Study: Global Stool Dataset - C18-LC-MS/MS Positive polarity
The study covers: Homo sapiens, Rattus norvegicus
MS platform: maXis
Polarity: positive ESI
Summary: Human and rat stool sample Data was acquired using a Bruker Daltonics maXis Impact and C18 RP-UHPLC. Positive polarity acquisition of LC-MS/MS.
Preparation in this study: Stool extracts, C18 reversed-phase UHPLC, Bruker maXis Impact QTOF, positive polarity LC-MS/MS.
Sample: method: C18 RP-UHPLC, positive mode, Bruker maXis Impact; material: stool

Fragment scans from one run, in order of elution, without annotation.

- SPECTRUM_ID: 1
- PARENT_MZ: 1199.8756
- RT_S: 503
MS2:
[415.285, 100]
[416.288, 25]
[417.291, 4]
[433.296, 9]
[807.580, 13]
[808.584, 8]
$$$$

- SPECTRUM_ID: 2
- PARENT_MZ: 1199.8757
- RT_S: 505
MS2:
[413.270, 17]
[414.272, 4]
[415.285, 100]
[416.287, 25]
[417.289, 6]
[433.295, 15]
[807.579, 11]
[808.583, 6]
$$$$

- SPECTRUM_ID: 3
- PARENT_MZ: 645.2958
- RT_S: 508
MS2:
[147.122, 9]
[151.120, 10]
[211.936, 10]
[227.067, 7]
[334.144, 100]
[335.148, 17]
[337.235, 12]
[352.151, 9]
[548.317, 8]
[566.282, 8]
$$$$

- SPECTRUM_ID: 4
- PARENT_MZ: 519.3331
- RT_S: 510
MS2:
[107.085, 15]
[189.167, 18]
[261.147, 15]
[290.175, 13]
[397.186, 14]
[501.324, 20]
[502.133, 17]
[517.319, 15]
[517.390, 24]
[519.332, 100]
$$$$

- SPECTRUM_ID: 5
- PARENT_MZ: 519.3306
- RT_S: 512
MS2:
[106.055, 17]
[195.112, 20]
[215.182, 24]
[241.193, 20]
[323.240, 21]
[337.218, 16]
[368.245, 17]
[516.383, 20]
[517.316, 29]
[519.331, 100]
$$$$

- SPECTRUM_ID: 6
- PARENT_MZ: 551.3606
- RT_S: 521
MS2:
[135.121, 54]
[145.104, 48]
[149.096, 52]
[159.114, 48]
[187.150, 44]
[270.084, 41]
[532.309, 100]
[533.314, 67]
[548.368, 42]
[549.380, 85]
$$$$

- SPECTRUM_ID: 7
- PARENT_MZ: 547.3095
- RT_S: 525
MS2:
[135.117, 20]
[215.179, 21]
[236.093, 26]
[339.270, 40]
[340.273, 22]
[492.313, 100]
[493.317, 41]
[510.096, 24]
[528.108, 21]
[532.306, 87]
$$$$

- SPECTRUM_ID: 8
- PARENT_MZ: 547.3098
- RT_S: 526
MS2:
[236.094, 33]
[321.261, 25]
[339.269, 64]
[492.314, 100]
[493.317, 52]
[510.096, 46]
[528.107, 28]
[530.263, 31]
[532.306, 98]
[533.315, 24]
$$$$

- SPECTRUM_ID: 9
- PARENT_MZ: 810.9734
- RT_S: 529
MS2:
[215.177, 16]
[339.269, 21]
[340.271, 17]
[492.312, 100]
[493.315, 40]
[510.319, 20]
[529.306, 17]
[530.299, 15]
[584.293, 22]
[585.294, 22]
$$$$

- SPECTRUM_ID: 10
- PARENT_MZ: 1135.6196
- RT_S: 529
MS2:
[339.268, 14]
[340.269, 8]
[492.314, 100]
[493.318, 55]
[494.324, 10]
[510.324, 47]
[511.329, 12]
[528.336, 23]
[529.334, 15]
[608.307, 7]
$$$$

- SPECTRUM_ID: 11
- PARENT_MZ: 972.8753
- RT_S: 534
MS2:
[136.076, 84]
[257.125, 39]
[328.199, 33]
[488.262, 100]
[489.264, 29]
[492.313, 30]
[559.298, 69]
[672.379, 46]
[801.427, 62]
[914.506, 36]
$$$$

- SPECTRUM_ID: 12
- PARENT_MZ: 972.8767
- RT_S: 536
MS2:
[136.077, 100]
[246.158, 33]
[328.199, 38]
[350.174, 37]
[356.196, 68]
[431.242, 48]
[488.262, 76]
[559.298, 44]
[672.383, 38]
[914.506, 34]
$$$$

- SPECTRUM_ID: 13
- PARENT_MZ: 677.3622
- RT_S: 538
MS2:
[275.200, 14]
[314.195, 17]
[343.229, 13]
[346.246, 14]
[350.175, 100]
[351.178, 20]
[351.255, 15]
[351.289, 15]
[445.126, 14]
[623.416, 12]
$$$$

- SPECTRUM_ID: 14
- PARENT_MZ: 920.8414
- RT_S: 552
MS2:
[136.076, 100]
[257.124, 69]
[314.171, 30]
[356.194, 57]
[415.222, 39]
[484.283, 31]
[516.279, 30]
[535.313, 39]
[552.321, 29]
[591.847, 32]
$$$$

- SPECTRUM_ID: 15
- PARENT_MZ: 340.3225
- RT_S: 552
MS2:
[112.077, 91]
[121.101, 49]
[131.050, 100]
[135.043, 70]
[138.091, 59]
[157.067, 59]
[161.056, 100]
[164.106, 72]
[178.121, 49]
[179.128, 93]
$$$$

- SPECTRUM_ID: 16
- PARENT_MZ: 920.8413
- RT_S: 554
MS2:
[136.076, 100]
[141.067, 31]
[161.093, 46]
[186.085, 34]
[197.129, 42]
[243.135, 49]
[257.125, 42]
[328.201, 37]
[360.195, 32]
[591.852, 31]
$$$$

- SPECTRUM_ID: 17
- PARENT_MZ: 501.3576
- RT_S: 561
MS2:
[56.905, 5]
[147.122, 7]
[187.147, 6]
[333.150, 6]
[376.090, 7]
[416.323, 6]
[445.278, 12]
[485.325, 8]
[499.376, 8]
[501.359, 100]
$$$$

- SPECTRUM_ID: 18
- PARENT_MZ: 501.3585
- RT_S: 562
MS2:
[155.100, 6]
[177.163, 6]
[178.071, 6]
[205.086, 8]
[383.341, 6]
[445.274, 24]
[460.224, 6]
[498.378, 6]
[499.380, 28]
[501.358, 100]
$$$$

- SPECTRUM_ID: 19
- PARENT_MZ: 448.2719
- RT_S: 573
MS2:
[109.102, 17]
[236.124, 18]
[244.136, 15]
[256.194, 16]
[272.130, 29]
[273.137, 17]
[290.140, 89]
[308.149, 100]
[309.155, 23]
[448.270, 26]
$$$$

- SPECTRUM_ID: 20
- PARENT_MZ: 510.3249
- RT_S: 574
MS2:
[104.109, 45]
[125.002, 52]
[135.119, 28]
[136.120, 18]
[155.008, 18]
[171.116, 22]
[184.074, 100]
[245.189, 19]
[339.269, 27]
[508.382, 56]
$$$$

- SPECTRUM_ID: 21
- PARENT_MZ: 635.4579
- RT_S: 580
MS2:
[243.092, 9]
[319.192, 11]
[335.171, 9]
[337.207, 87]
[338.210, 11]
[353.178, 22]
[355.216, 100]
[356.220, 18]
[357.222, 10]
[635.452, 14]
$$$$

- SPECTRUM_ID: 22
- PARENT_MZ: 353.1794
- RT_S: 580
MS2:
[98.060, 9]
[103.055, 13]
[131.052, 18]
[135.045, 100]
[157.066, 16]
[161.061, 13]
[185.102, 10]
[215.105, 9]
[319.198, 11]
[335.168, 9]
$$$$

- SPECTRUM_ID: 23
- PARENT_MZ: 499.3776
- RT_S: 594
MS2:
[95.085, 14]
[163.147, 13]
[371.266, 24]
[397.245, 24]
[415.255, 23]
[433.262, 50]
[451.275, 42]
[469.368, 12]
[497.359, 18]
[499.378, 100]
$$$$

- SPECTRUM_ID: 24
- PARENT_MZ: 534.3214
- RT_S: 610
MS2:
[101.890, 4]
[140.176, 4]
[184.076, 8]
[201.161, 4]
[513.351, 5]
[516.308, 10]
[531.365, 8]
[532.306, 10]
[532.373, 4]
[534.321, 100]
$$$$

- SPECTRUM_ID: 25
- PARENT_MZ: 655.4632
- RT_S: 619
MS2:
[299.116, 6]
[335.172, 8]
[337.184, 67]
[338.187, 15]
[353.197, 8]
[354.199, 7]
[355.195, 100]
[356.199, 20]
[373.201, 8]
[655.463, 7]
$$$$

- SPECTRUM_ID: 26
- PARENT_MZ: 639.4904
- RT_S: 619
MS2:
[321.211, 32]
[339.222, 92]
[340.226, 20]
[341.227, 7]
[357.232, 100]
[358.234, 22]
[375.242, 45]
[376.243, 11]
[472.329, 6]
[639.488, 25]
$$$$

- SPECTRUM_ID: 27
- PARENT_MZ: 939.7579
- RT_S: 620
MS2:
[339.221, 17]
[340.226, 3]
[357.233, 55]
[358.237, 8]
[375.242, 15]
[376.247, 3]
[639.491, 100]
[640.494, 49]
[641.496, 11]
$$$$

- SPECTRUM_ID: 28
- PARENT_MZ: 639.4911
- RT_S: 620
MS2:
[321.213, 18]
[323.256, 12]
[339.222, 77]
[340.225, 22]
[357.232, 100]
[358.235, 19]
[375.245, 40]
[376.247, 8]
[637.382, 11]
[639.492, 24]
$$$$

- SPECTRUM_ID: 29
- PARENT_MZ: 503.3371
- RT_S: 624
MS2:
[133.104, 28]
[244.725, 19]
[261.150, 19]
[291.198, 22]
[311.193, 23]
[385.121, 20]
[418.291, 24]
[501.330, 38]
[501.392, 30]
[503.335, 100]
$$$$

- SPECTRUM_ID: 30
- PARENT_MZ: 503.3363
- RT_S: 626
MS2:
[103.967, 16]
[150.061, 14]
[188.069, 22]
[189.170, 24]
[244.206, 15]
[262.159, 20]
[279.157, 19]
[297.013, 14]
[501.354, 100]
[503.338, 54]
$$$$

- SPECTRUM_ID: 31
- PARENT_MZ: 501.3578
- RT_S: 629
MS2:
[133.100, 5]
[179.197, 5]
[279.205, 4]
[359.181, 4]
[413.232, 5]
[431.247, 4]
[433.242, 5]
[499.246, 4]
[499.381, 6]
[501.357, 100]
$$$$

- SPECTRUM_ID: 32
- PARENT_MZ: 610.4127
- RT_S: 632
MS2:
[123.121, 24]
[135.118, 21]
[161.140, 25]
[189.125, 22]
[203.176, 23]
[205.160, 23]
[205.197, 22]
[492.306, 23]
[592.405, 29]
[610.411, 100]
$$$$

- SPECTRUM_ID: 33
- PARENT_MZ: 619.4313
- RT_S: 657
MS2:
[147.116, 15]
[204.972, 13]
[331.955, 15]
[393.972, 19]
[413.978, 12]
[455.990, 17]
[475.995, 25]
[477.991, 47]
[540.008, 100]
[558.023, 27]
$$$$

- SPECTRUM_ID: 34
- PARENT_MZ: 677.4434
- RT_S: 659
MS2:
[116.031, 14]
[321.241, 45]
[327.125, 15]
[341.210, 100]
[342.212, 30]
[359.220, 27]
[377.270, 74]
[378.274, 19]
[379.179, 15]
[677.443, 36]
$$$$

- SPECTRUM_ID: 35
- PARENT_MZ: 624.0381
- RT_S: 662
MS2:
[477.991, 6]
[540.008, 15]
[558.017, 5]
[622.032, 100]
[624.035, 4]
$$$$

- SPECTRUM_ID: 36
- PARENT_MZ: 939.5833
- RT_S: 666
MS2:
[163.150, 6]
[291.194, 6]
[373.156, 6]
[438.278, 6]
[441.046, 6]
[441.188, 6]
[606.474, 6]
[649.308, 7]
[657.707, 6]
[939.583, 100]
$$$$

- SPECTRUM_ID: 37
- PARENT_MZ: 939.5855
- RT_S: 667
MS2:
[119.085, 9]
[124.089, 11]
[184.077, 8]
[262.155, 9]
[309.082, 10]
[330.249, 9]
[347.141, 10]
[649.330, 13]
[661.556, 8]
[939.585, 100]
$$$$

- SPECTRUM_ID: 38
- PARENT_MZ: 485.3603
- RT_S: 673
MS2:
[109.101, 21]
[135.122, 14]
[151.022, 11]
[151.108, 12]
[153.128, 14]
[175.117, 15]
[220.118, 11]
[482.370, 16]
[483.313, 14]
[485.359, 100]
$$$$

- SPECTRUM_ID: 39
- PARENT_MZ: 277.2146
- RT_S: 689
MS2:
[96.936, 11]
[121.029, 13]
[122.099, 11]
[149.024, 100]
[173.129, 15]
[204.081, 11]
[205.164, 11]
[218.202, 12]
[221.120, 11]
[234.129, 35]
$$$$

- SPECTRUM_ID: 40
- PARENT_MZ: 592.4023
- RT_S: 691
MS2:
[180.073, 18]
[200.154, 7]
[225.933, 7]
[239.178, 8]
[277.213, 10]
[319.256, 8]
[555.390, 8]
[574.391, 19]
[575.396, 14]
[592.402, 100]
$$$$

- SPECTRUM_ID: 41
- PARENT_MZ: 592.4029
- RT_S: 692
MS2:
[123.116, 21]
[133.101, 21]
[135.117, 19]
[199.149, 21]
[277.216, 18]
[351.253, 23]
[574.398, 40]
[589.429, 34]
[590.432, 20]
[592.403, 100]
$$$$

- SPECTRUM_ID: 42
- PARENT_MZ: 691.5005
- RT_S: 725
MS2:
[140.065, 8]
[183.148, 8]
[225.147, 8]
[249.119, 10]
[254.206, 8]
[285.181, 9]
[409.367, 8]
[485.270, 8]
[486.353, 13]
[691.498, 100]
$$$$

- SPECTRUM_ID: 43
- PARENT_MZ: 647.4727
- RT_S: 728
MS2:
[180.097, 7]
[185.101, 13]
[321.242, 7]
[333.288, 7]
[341.101, 7]
[346.175, 8]
[349.289, 7]
[350.021, 11]
[645.446, 9]
[647.475, 100]
$$$$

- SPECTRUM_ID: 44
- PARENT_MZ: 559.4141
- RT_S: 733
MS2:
[119.087, 10]
[151.020, 10]
[257.229, 10]
[273.126, 18]
[310.064, 11]
[371.229, 10]
[376.297, 14]
[377.277, 10]
[557.449, 13]
[559.416, 100]
$$$$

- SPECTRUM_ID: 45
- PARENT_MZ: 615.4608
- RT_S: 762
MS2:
[121.078, 15]
[191.098, 17]
[257.088, 16]
[288.179, 16]
[320.223, 15]
[491.159, 16]
[596.354, 22]
[613.336, 19]
[613.433, 21]
[615.457, 100]
$$$$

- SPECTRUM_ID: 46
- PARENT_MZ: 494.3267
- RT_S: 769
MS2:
[136.042, 45]
[145.105, 26]
[159.120, 24]
[163.150, 39]
[187.151, 25]
[213.164, 24]
[215.181, 30]
[218.082, 24]
[341.284, 31]
[494.324, 100]
$$$$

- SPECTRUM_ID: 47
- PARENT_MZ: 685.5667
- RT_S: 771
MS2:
[142.079, 11]
[147.117, 11]
[261.132, 12]
[314.293, 15]
[355.194, 12]
[439.281, 13]
[476.807, 14]
[683.519, 14]
[683.591, 12]
[685.569, 100]
$$$$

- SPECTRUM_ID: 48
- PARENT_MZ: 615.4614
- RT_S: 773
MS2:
[166.093, 23]
[267.238, 18]
[337.227, 31]
[449.354, 20]
[490.102, 19]
[598.467, 24]
[600.475, 28]
[613.440, 30]
[613.544, 49]
[615.464, 100]
$$$$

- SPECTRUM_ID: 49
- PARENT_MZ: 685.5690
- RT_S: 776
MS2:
[107.986, 18]
[124.120, 16]
[155.082, 15]
[156.907, 17]
[193.104, 16]
[301.144, 19]
[435.175, 16]
[495.853, 15]
[682.575, 28]
[685.568, 100]
$$$$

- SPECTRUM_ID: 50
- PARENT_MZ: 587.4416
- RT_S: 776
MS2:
[74.999, 9]
[151.115, 10]
[271.145, 13]
[299.140, 100]
[300.140, 26]
[301.151, 9]
[335.224, 8]
[363.654, 9]
[585.418, 13]
[587.440, 35]
$$$$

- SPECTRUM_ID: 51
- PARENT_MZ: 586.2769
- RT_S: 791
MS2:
[227.116, 7]
[286.133, 19]
[288.150, 12]
[289.150, 5]
[299.140, 100]
[300.143, 19]
[301.157, 23]
[302.158, 9]
[571.427, 5]
[583.262, 5]
$$$$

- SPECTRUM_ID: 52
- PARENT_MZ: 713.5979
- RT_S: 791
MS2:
[170.118, 4]
[201.090, 4]
[339.184, 5]
[345.790, 4]
[429.292, 4]
[437.325, 5]
[676.067, 4]
[709.495, 5]
[711.439, 5]
[713.598, 100]
$$$$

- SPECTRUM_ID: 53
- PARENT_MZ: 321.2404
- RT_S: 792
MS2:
[95.087, 74]
[125.877, 72]
[131.086, 69]
[145.111, 85]
[147.127, 73]
[173.128, 100]
[219.890, 70]
[273.201, 76]
[295.138, 71]
[319.160, 79]
$$$$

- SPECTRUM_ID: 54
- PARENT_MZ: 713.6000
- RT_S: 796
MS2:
[168.099, 8]
[175.151, 8]
[195.108, 8]
[327.239, 8]
[425.263, 8]
[470.301, 8]
[541.532, 9]
[711.430, 12]
[711.590, 8]
[713.600, 100]
$$$$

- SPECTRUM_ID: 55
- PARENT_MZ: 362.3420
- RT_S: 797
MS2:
[107.086, 10]
[109.103, 12]
[128.110, 7]
[133.100, 8]
[154.121, 10]
[166.122, 8]
[177.100, 6]
[210.184, 8]
[314.192, 6]
[362.342, 100]
$$$$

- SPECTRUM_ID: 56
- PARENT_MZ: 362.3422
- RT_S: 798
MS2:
[128.108, 9]
[135.117, 16]
[141.114, 9]
[149.022, 8]
[166.118, 10]
[181.045, 9]
[210.173, 8]
[300.193, 9]
[306.292, 8]
[362.341, 100]
$$$$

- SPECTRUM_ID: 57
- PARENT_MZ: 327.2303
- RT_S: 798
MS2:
[109.046, 9]
[116.969, 11]
[165.114, 10]
[166.042, 10]
[215.899, 12]
[230.887, 12]
[256.268, 11]
[322.307, 10]
[325.218, 15]
[327.230, 100]
$$$$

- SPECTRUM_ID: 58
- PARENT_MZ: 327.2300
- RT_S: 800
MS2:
[98.964, 14]
[112.127, 13]
[144.169, 15]
[171.214, 16]
[215.892, 14]
[251.909, 28]
[256.265, 35]
[323.060, 14]
[325.209, 32]
[327.229, 100]
$$$$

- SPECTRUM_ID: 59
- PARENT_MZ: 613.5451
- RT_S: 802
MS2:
[155.106, 6]
[163.147, 6]
[200.113, 6]
[295.216, 6]
[297.105, 7]
[337.238, 12]
[359.307, 9]
[509.076, 6]
[611.440, 8]
[613.547, 100]
$$$$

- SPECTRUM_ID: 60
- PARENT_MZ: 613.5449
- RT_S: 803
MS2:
[161.100, 7]
[284.302, 4]
[314.286, 6]
[329.248, 6]
[337.233, 6]
[343.214, 6]
[363.343, 5]
[581.345, 5]
[611.539, 4]
[613.545, 100]
$$$$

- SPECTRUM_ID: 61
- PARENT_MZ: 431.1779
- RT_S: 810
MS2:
[133.914, 9]
[152.087, 14]
[164.084, 24]
[191.106, 36]
[278.201, 8]
[401.133, 8]
[414.343, 9]
[415.148, 18]
[428.236, 8]
[431.180, 100]
$$$$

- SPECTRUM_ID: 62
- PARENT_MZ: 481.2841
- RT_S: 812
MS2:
[189.179, 6]
[232.141, 6]
[254.161, 6]
[263.192, 6]
[293.031, 6]
[330.321, 6]
[353.293, 6]
[355.224, 6]
[416.090, 6]
[481.284, 100]
$$$$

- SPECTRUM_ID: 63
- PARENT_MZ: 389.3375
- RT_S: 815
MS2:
[109.100, 10]
[115.074, 11]
[133.106, 10]
[145.957, 10]
[149.024, 100]
[167.038, 13]
[201.039, 10]
[214.058, 11]
[387.238, 15]
[389.341, 12]
$$$$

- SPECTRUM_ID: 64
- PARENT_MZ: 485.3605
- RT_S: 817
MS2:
[133.067, 12]
[163.165, 13]
[193.975, 13]
[227.108, 12]
[263.127, 13]
[346.115, 12]
[425.288, 14]
[482.283, 17]
[483.341, 22]
[485.363, 100]
$$$$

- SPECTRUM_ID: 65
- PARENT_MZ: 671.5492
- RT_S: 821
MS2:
[162.019, 9]
[321.273, 11]
[344.313, 9]
[354.138, 11]
[379.229, 11]
[408.250, 9]
[563.363, 10]
[627.415, 10]
[642.038, 12]
[671.551, 100]
$$$$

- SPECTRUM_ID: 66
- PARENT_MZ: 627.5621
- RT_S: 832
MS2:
[93.074, 7]
[349.256, 9]
[373.234, 7]
[399.346, 7]
[423.257, 8]
[624.382, 8]
[625.038, 8]
[625.473, 8]
[625.541, 9]
[627.562, 100]
$$$$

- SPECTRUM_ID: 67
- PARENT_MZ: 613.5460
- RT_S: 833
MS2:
[94.067, 3]
[300.744, 3]
[312.265, 3]
[334.297, 3]
[360.979, 2]
[566.373, 3]
[570.695, 3]
[594.481, 3]
[611.524, 4]
[613.545, 100]
$$$$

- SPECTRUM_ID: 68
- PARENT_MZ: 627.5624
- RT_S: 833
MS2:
[190.906, 6]
[269.998, 6]
[356.300, 9]
[372.236, 6]
[487.333, 6]
[542.759, 6]
[624.750, 6]
[625.375, 7]
[625.474, 6]
[627.564, 100]
$$$$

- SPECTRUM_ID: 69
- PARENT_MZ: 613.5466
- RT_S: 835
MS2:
[170.962, 2]
[295.213, 2]
[312.340, 2]
[467.409, 2]
[488.128, 2]
[499.337, 2]
[561.412, 2]
[610.411, 2]
[611.537, 5]
[613.547, 100]
$$$$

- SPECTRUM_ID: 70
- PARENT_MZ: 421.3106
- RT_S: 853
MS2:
[153.054, 30]
[173.092, 14]
[174.987, 19]
[191.084, 15]
[313.180, 13]
[365.251, 57]
[366.250, 19]
[419.227, 13]
[419.272, 17]
[421.311, 100]
$$$$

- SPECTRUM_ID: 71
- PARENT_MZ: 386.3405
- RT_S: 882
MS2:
[66.972, 9]
[131.863, 9]
[226.160, 9]
[252.030, 9]
[339.187, 13]
[343.226, 13]
[369.079, 8]
[370.309, 12]
[371.318, 13]
[386.345, 100]
$$$$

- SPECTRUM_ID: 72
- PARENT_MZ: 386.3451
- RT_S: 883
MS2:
[145.104, 9]
[149.132, 9]
[196.090, 8]
[215.040, 8]
[241.125, 9]
[307.121, 9]
[327.218, 9]
[370.326, 11]
[384.279, 10]
[386.342, 100]
$$$$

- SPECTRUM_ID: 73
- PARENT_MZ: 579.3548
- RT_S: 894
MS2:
[161.080, 9]
[170.093, 10]
[175.035, 9]
[184.080, 10]
[211.947, 10]
[373.284, 10]
[496.500, 10]
[519.490, 9]
[577.506, 12]
[579.354, 100]
$$$$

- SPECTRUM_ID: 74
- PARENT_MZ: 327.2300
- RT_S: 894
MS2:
[192.872, 8]
[194.867, 9]
[220.869, 14]
[238.880, 8]
[240.875, 15]
[243.889, 14]
[245.882, 8]
[261.898, 13]
[325.222, 17]
[327.231, 100]
$$$$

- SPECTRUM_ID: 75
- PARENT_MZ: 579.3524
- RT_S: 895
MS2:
[93.071, 14]
[128.075, 13]
[136.025, 11]
[184.064, 12]
[185.022, 12]
[189.070, 11]
[450.024, 16]
[577.361, 12]
[577.523, 15]
[579.352, 100]
$$$$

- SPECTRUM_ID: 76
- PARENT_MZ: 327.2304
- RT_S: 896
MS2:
[192.872, 13]
[204.866, 15]
[210.881, 15]
[215.889, 37]
[235.898, 27]
[236.901, 13]
[243.885, 16]
[245.882, 19]
[325.218, 17]
[327.231, 100]
$$$$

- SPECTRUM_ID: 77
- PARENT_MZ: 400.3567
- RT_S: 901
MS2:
[71.052, 10]
[116.054, 15]
[179.980, 15]
[190.110, 10]
[199.024, 9]
[219.046, 9]
[291.910, 9]
[356.687, 9]
[398.345, 19]
[400.358, 100]
$$$$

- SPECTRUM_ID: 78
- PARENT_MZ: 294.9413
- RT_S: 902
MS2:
[51.945, 12]
[115.965, 100]
[116.972, 20]
[117.960, 71]
[125.096, 13]
[125.962, 16]
[135.969, 12]
[195.962, 18]
[211.955, 16]
[229.959, 16]
$$$$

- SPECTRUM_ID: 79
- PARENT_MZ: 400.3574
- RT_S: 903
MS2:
[126.984, 8]
[159.979, 8]
[172.135, 12]
[177.138, 8]
[198.071, 7]
[356.199, 7]
[363.241, 7]
[398.231, 9]
[398.342, 11]
[400.359, 100]
$$$$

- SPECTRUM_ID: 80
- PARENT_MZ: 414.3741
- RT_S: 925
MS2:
[115.971, 11]
[116.053, 18]
[172.116, 16]
[187.110, 12]
[341.108, 10]
[346.204, 10]
[372.125, 12]
[373.223, 11]
[394.290, 10]
[414.375, 100]
$$$$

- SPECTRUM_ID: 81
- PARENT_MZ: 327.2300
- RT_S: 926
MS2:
[192.874, 15]
[215.889, 23]
[217.884, 17]
[222.873, 15]
[230.864, 26]
[233.899, 22]
[235.896, 22]
[238.884, 22]
[325.215, 17]
[327.230, 100]
$$$$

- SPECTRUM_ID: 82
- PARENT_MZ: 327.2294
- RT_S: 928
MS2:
[117.961, 18]
[192.871, 13]
[204.865, 12]
[215.889, 19]
[217.883, 14]
[233.900, 12]
[235.896, 17]
[243.883, 13]
[325.215, 25]
[327.228, 100]
$$$$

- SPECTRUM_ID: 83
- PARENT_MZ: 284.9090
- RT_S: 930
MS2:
[115.963, 58]
[192.873, 72]
[202.867, 39]
[210.884, 83]
[212.881, 50]
[215.890, 67]
[228.894, 100]
[230.868, 55]
[233.900, 49]
[238.877, 55]
$$$$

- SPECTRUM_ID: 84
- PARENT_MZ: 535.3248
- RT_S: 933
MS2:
[169.016, 16]
[197.082, 15]
[199.046, 13]
[298.961, 14]
[381.811, 23]
[419.906, 14]
[449.206, 19]
[460.102, 13]
[489.336, 13]
[535.328, 100]
$$$$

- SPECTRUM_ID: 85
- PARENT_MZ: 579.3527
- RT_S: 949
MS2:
[199.065, 13]
[271.993, 12]
[297.753, 13]
[373.241, 14]
[445.065, 13]
[445.242, 14]
[472.870, 14]
[565.464, 13]
[577.376, 15]
[579.347, 100]
$$$$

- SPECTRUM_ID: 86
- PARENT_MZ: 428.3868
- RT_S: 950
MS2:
[104.987, 5]
[167.036, 6]
[173.128, 6]
[201.177, 7]
[223.106, 6]
[238.179, 6]
[315.187, 7]
[383.136, 6]
[425.480, 6]
[428.388, 100]
$$$$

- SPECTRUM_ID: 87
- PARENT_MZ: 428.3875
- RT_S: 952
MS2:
[124.161, 9]
[131.081, 8]
[148.112, 8]
[162.095, 7]
[199.029, 11]
[274.214, 8]
[315.180, 7]
[353.139, 9]
[426.279, 8]
[428.388, 100]
$$$$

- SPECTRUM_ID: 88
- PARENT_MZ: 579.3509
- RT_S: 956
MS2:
[147.119, 13]
[175.053, 13]
[188.109, 15]
[194.959, 15]
[283.207, 14]
[336.196, 15]
[453.217, 16]
[576.436, 14]
[577.372, 16]
[579.350, 100]
$$$$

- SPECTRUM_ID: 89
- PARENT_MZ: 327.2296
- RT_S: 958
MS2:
[115.966, 19]
[126.966, 17]
[204.862, 19]
[210.881, 18]
[215.887, 36]
[220.867, 24]
[235.898, 16]
[261.895, 24]
[325.218, 20]
[327.228, 100]
$$$$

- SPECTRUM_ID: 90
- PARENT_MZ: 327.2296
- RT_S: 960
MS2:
[115.965, 12]
[192.872, 15]
[210.884, 12]
[215.891, 32]
[232.861, 14]
[233.901, 13]
[238.875, 14]
[245.884, 13]
[325.215, 20]
[327.231, 100]
$$$$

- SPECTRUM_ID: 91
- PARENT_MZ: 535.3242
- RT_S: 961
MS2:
[151.022, 9]
[152.133, 11]
[158.972, 13]
[213.015, 14]
[225.144, 10]
[324.894, 9]
[353.233, 9]
[381.790, 10]
[533.506, 9]
[535.323, 100]
$$$$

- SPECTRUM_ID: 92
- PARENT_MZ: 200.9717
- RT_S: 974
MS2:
[96.938, 100]
[97.939, 17]
[110.130, 12]
[114.946, 27]
[124.946, 17]
[132.958, 16]
[137.964, 27]
[138.963, 16]
[141.934, 25]
[155.973, 32]
$$$$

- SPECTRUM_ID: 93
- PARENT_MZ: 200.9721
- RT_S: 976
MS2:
[93.973, 20]
[96.938, 100]
[97.938, 18]
[114.947, 63]
[137.964, 53]
[138.964, 20]
[141.934, 39]
[155.974, 31]
[159.944, 27]
[160.944, 18]
$$$$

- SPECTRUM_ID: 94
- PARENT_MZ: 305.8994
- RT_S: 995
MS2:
[156.864, 45]
[172.860, 45]
[180.886, 27]
[190.873, 100]
[191.877, 33]
[197.893, 28]
[208.883, 82]
[217.859, 41]
[226.893, 46]
[254.885, 37]
$$$$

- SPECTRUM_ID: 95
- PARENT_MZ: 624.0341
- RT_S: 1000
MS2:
[455.983, 3]
[477.989, 6]
[540.006, 13]
[558.016, 4]
[622.029, 100]
[624.033, 3]
$$$$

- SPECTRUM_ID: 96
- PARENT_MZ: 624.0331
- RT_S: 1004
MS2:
[413.978, 3]
[475.993, 3]
[477.990, 5]
[540.005, 13]
[558.015, 4]
[622.029, 100]
$$$$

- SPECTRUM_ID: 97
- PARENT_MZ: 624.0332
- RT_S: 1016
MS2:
[455.988, 3]
[475.992, 4]
[477.986, 5]
[540.006, 14]
[558.016, 5]
[622.029, 100]
$$$$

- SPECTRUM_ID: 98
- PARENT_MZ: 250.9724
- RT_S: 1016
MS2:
[113.963, 9]
[115.959, 100]
[126.896, 8]
[133.969, 30]
[153.905, 8]
[160.923, 9]
[165.000, 12]
[170.959, 11]
[203.061, 8]
[203.081, 8]
$$$$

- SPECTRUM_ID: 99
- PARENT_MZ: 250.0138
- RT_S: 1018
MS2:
[113.963, 25]
[114.960, 13]
[115.959, 100]
[116.970, 11]
[133.971, 44]
[150.981, 12]
[165.001, 18]
[203.943, 12]
[224.926, 12]
[229.989, 11]
$$$$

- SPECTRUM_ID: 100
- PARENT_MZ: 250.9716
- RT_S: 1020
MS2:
[90.954, 14]
[95.087, 11]
[115.960, 100]
[130.983, 12]
[133.969, 31]
[165.015, 13]
[166.087, 11]
[166.946, 11]
[209.982, 12]
[242.895, 14]
$$$$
